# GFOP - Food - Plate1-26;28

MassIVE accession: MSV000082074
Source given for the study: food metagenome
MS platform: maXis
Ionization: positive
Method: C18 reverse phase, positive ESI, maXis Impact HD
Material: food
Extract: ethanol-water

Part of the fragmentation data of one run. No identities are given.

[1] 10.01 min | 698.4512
m/z (Th)  I %
95.0845  7
119.0884  4
121.1004  6
123.1127  4
135.1151  6
155.0114  5
183.0397  9
239.2402  9
261.2216  6
313.2762  11
335.2572  14
384.3188  5
573.3965  4
573.4881  100
574.4911  39
575.5027  31
576.4911  6
597.4835  5
599.4996  7
601.5173  7
675.4561  7
695.4574  5
698.4532  86

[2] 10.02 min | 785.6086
m/z (Th)  I %
109.0984  3
183.0427  5
184.0731  100
185.0745  5
280.2615  3
298.2778  5
337.2790  3
397.3731  6
657.5839  19
658.5899  8
659.5975  55
660.6027  22
661.5944  7
662.6168  4
664.6232  12
685.6053  4
686.5986  3
698.4469  5

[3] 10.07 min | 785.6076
m/z (Th)  I %
183.0437  6
184.0728  100
263.2345  4
335.2575  3
337.2718  4
397.3686  4
601.5253  3
657.5802  15
658.5872  9
659.5977  48
660.5980  26
661.6119  6
662.6099  4
662.6484  4
664.6226  6
685.6090  4

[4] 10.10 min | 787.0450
m/z (Th)  I %
95.0863  3
183.0462  2
184.0738  73
185.0751  5
263.2344  4
298.2769  3
323.3304  3
337.2756  2
389.2524  3
397.3692  5
657.5844  8
658.5828  9
659.5964  62
660.6079  25
661.6158  3
662.6173  4
663.6136  3
664.6248  10
665.6240  3
666.6393  4
686.6208  4
785.5202  3
787.0426  100

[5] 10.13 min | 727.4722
m/z (Th)  I %
87.0438  3
109.0957  2
121.1029  2
148.9966  7
335.2633  2
339.2882  6
598.4813  6
599.5067  23
600.5095  8
601.5184  12
602.5245  5
603.5210  4
704.4725  3
704.9719  6
705.4849  5
724.4988  5
725.4859  2
727.4734  100

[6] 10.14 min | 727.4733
m/z (Th)  I %
97.1023  2
121.1001  2
135.1158  3
149.0001  6
183.0444  4
335.2606  2
339.2892  3
475.2899  3
533.3286  3
598.4892  3
599.5035  20
600.5006  5
601.5147  10
602.5216  6
603.5425  5
604.5384  3
704.4706  9
704.9751  5
705.4676  2
724.4865  3
727.4728  100

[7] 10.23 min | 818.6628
m/z (Th)  I %
148.9974  15
184.0724  12
245.2309  3
262.2530  8
280.2610  9
298.2721  14
299.2806  4
573.4980  3
632.5688  4
671.6098  4
674.6544  6
692.6579  100
693.5953  11
693.6622  56
694.5834  9
694.6584  12
815.5627  20
816.0661  20
816.5620  9

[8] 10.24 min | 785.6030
m/z (Th)  I %
95.0852  5
109.1015  4
135.1136  6
183.0406  10
184.0741  100
185.0815  6
261.2235  4
263.2341  8
320.2705  4
397.3670  5
398.3687  5
657.5856  24
658.5880  18
659.5975  85
660.6036  38
661.6052  10
662.6086  8
664.6174  7
684.5850  4

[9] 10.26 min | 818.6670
m/z (Th)  I %
148.9997  9
184.0742  9
262.2525  4
280.2632  15
298.2725  12
299.2817  3
671.6097  4
672.6070  4
674.6526  7
690.6408  3
692.5616  5
692.6556  100
693.5800  11
693.6602  52
694.5848  4
694.6661  13
697.6141  5
815.0456  5
815.5587  40
815.9926  3
816.0597  54
816.5657  24
817.0646  7

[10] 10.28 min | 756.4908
m/z (Th)  I %
184.0752  9
279.0865  3
373.2757  3
573.4925  5
629.5520  7
630.5345  3
631.5680  3
733.4797  3
733.9900  4
753.5317  2
756.4910  100

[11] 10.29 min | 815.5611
m/z (Th)  I %
148.9971  5
184.0731  16
245.2268  2
280.2636  7
298.2773  9
629.5491  2
671.6085  5
685.6191  13
686.6115  20
687.6265  5
688.6125  4
689.6313  3
692.6567  65
693.6583  25
694.5627  2
694.6792  2
812.6048  4
813.6281  3
815.5588  100

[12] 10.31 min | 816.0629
m/z (Th)  I %
117.0931  2
148.9982  5
184.0732  12
280.2626  4
298.2754  3
337.1015  3
389.2544  1
447.2941  2
563.3880  2
671.6119  3
674.6410  3
675.6447  2
685.6149  3
686.6194  10
687.6003  3
688.6247  4
692.6588  52
693.5806  4
693.6645  14
694.6675  3
812.6227  2
813.6260  2
814.5503  8
816.0641  100
